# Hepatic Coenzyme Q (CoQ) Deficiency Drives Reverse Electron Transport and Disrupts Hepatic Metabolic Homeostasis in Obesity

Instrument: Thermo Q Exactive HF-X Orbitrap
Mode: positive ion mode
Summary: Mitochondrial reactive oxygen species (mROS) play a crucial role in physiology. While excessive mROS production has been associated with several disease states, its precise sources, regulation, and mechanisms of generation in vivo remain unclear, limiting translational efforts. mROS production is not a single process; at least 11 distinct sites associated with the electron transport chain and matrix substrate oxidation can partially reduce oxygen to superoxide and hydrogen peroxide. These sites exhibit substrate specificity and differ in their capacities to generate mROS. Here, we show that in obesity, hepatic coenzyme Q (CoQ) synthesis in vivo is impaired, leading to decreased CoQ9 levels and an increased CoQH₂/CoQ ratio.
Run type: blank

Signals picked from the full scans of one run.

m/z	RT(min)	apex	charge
172.944	2.24	2.8e4	-
496.957	2.24	2.2e4	-
526.935	2.24	1.5e4	-
438.915	2.24	1.4e4	-
394.301	2.24	1.1e4	-
264.943	2.24	1.1e4	-
157.029	2.24	8.3e3	-
444.932	2.26	3.1e4	-
276.890	2.26	2.2e4	-
139.973	2.26	2.1e4	-
204.016	2.26	1.9e4	-
204.994	2.26	1.6e4	-
232.965	2.26	1.5e4	-
362.958	2.26	1.3e4	-
256.926	2.26	1.3e4	-
159.008	2.26	1.3e4	-
427.991	2.26	1.2e4	-
425.288	2.26	1.1e4	-
418.848	2.26	1.0e4	-
374.858	2.28	2.6e4	-
182.026	2.28	2.1e4	-
196.953	2.28	1.2e4	-
125.025	2.28	1.2e4	-
477.310	2.28	1.1e4	-
432.900	2.28	1.0e4	-
216.056	2.28	8.9e3	-
700.628	2.28	8.6e3	-
154.947	2.30	2.5e4	-
111.922	2.30	1.9e4	-
474.805	2.30	1.4e4	-
456.861	2.30	1.2e4	-
542.967	2.30	1.1e4	-
284.972	2.32	1.2e4	-
303.969	2.32	1.1e4	-
140.107	2.32	1.0e4	-
226.211	2.32	1.0e4	-
144.998	2.32	9.4e3	-
296.918	2.34	1.4e4	-
275.945	2.34	1.4e4	-
380.874	2.34	1.2e4	-
136.950	2.36	1.7e4	-
120.967	2.36	1.7e4	-
234.912	2.36	1.1e4	-
402.882	2.36	1.1e4	-
182.975	2.36	1.1e4	-
161.968	2.36	9.0e3	-
212.212	2.38	1.0e4	-
372.231	2.38	9.7e3	-
486.838	2.38	8.4e3	-
140.033	2.41	2.2e4	-
316.921	2.41	1.3e4	-
106.997	2.41	1.1e4	-
136.062	2.41	1.0e4	-
262.192	2.41	1.0e4	-
163.012	2.41	9.4e3	-
273.921	2.41	7.3e3	-
115.089	2.46	1.2e4	-
399.347	2.46	1.2e4	-
138.111	2.48	1.9e4	-
339.963	2.48	1.8e4	-
133.080	2.48	1.3e4	-
160.017	2.48	1.2e4	-
170.097	2.48	1.1e4	-
210.957	2.48	8.5e3	-
234.197	2.50	1.7e4	-
257.968	2.50	1.1e4	-
138.092	2.50	9.8e3	-
363.955	2.50	9.0e3	-
196.918	2.50	9.0e3	-
140.991	2.50	8.9e3	-
272.186	2.52	1.2e4	-
419.316	2.52	9.7e3	-
251.047	2.52	9.7e3	-
147.013	2.52	8.9e3	-
182.026	2.54	2.1e4	-
540.777	2.54	8.8e3	-
239.978	2.54	8.8e3	-
261.905	2.57	2.8e4	-
180.175	2.57	9.6e3	-
183.035	2.57	7.3e3	-
118.123	2.59	1.2e4	-
341.228	2.59	1.1e4	-
158.097	2.59	1.0e4	-
359.371	2.61	1.3e4	-
126.022	2.61	1.1e4	-
290.914	2.63	3.1e4	-
492.855	2.63	1.4e4	-
154.159	2.63	1.3e4	-
164.967	2.63	8.6e3	-
271.964	2.66	1.5e4	-
115.123	2.66	1.1e4	-
180.895	2.68	1.4e4	-
368.863	2.68	1.2e4	-
114.114	2.68	8.6e3	-
286.860	2.71	2.9e4	-
262.898	2.71	2.8e4	-
197.961	2.71	2.7e4	-
114.067	2.71	2.5e4	-
302.891	2.71	2.1e4	-
156.934	2.71	2.0e4	-
226.905	2.71	1.7e4	-
155.950	2.71	1.6e4	-
101.116	2.71	1.5e4	-
198.924	2.71	1.4e4	-
413.778	2.71	1.3e4	-
338.885	2.71	1.3e4	-
240.934	2.71	1.2e4	-
146.019	2.71	1.0e4	-
133.076	2.71	9.4e3	-
140.062	2.71	8.9e3	-
115.089	2.71	7.9e3	-
278.930	2.73	2.9e4	-
292.876	2.73	2.5e4	-
156.984	2.73	1.9e4	-
375.851	2.73	1.5e4	-
82.946	2.73	1.5e4	-
222.885	2.73	1.5e4	-
392.824	2.73	1.3e4	-
344.902	2.73	1.2e4	-
327.945	2.73	1.1e4	-
187.945	2.73	1.1e4	-
379.847	2.75	2.0e4	-
326.852	2.75	1.9e4	-
263.903	2.75	1.1e4	-
213.153	2.75	1.0e4	-
466.981	2.75	9.2e3	-
259.907	2.79	2.8e4	-
146.165	2.79	1.2e4	-
153.139	2.79	9.8e3	-
157.029	2.79	9.6e3	-
302.144	2.79	9.5e3	-
139.942	2.79	8.2e3	-
182.975	2.81	1.2e4	-
486.838	2.81	1.1e4	-
122.981	2.81	8.9e3	-
262.192	2.84	1.2e4	-
241.156	2.86	1.4e4	-
274.891	2.86	1.3e4	-
275.920	2.86	1.1e4	-
379.994	2.86	9.0e3	-
172.146	2.88	8.0e3	-
72.082	2.88	7.6e3	-
144.950	2.91	2.4e4	-
217.046	2.91	2.0e4	-
146.948	2.91	1.2e4	-
225.998	2.91	9.3e3	-
200.043	2.93	1.1e4	-
418.848	2.93	1.1e4	-
256.926	2.93	1.0e4	-
345.914	2.93	9.0e3	-
138.092	2.93	8.3e3	-
83.086	2.96	1.2e4	-
166.055	2.96	1.1e4	-
184.046	2.98	1.5e4	-
106.087	2.98	1.5e4	-
516.816	2.98	1.3e4	-
159.113	2.98	1.3e4	-
150.128	2.98	1.1e4	-
227.176	2.98	1.0e4	-
168.150	3.00	1.9e4	-
329.006	3.00	1.3e4	-
474.805	3.00	1.3e4	-
104.973	3.00	7.8e3	-
139.972	3.02	2.8e4	-
115.087	3.02	1.6e4	-
251.047	3.02	1.2e4	-
161.968	3.02	1.1e4	-
295.098	3.02	1.1e4	-
159.149	3.02	9.8e3	-
238.937	3.02	9.5e3	-
164.967	3.02	9.3e3	-
182.983	3.05	1.7e4	-
205.034	3.05	1.6e4	-
133.080	3.05	1.4e4	-
92.038	3.05	1.3e4	-
166.134	3.05	1.1e4	-
172.097	3.05	1.1e4	-
196.885	3.05	1.1e4	-
144.033	3.05	1.0e4	-
486.865	3.05	8.6e3	-
172.989	3.07	1.5e4	-
111.922	3.07	1.4e4	-
196.918	3.07	1.2e4	-
136.950	3.09	1.3e4	-
219.186	3.09	1.2e4	-
223.097	3.09	1.1e4	-
217.048	3.12	1.5e4	-
229.236	3.12	1.3e4	-
232.965	3.12	1.1e4	-
362.957	3.12	9.8e3	-
356.818	3.14	2.4e4	-
163.112	3.14	1.6e4	-
257.960	3.14	1.0e4	-
106.997	3.14	1.0e4	-
182.026	3.16	2.5e4	-
139.973	3.16	1.9e4	-
159.008	3.16	1.0e4	-
234.912	3.18	1.3e4	-
287.946	3.18	1.0e4	-
144.951	3.20	2.6e4	-
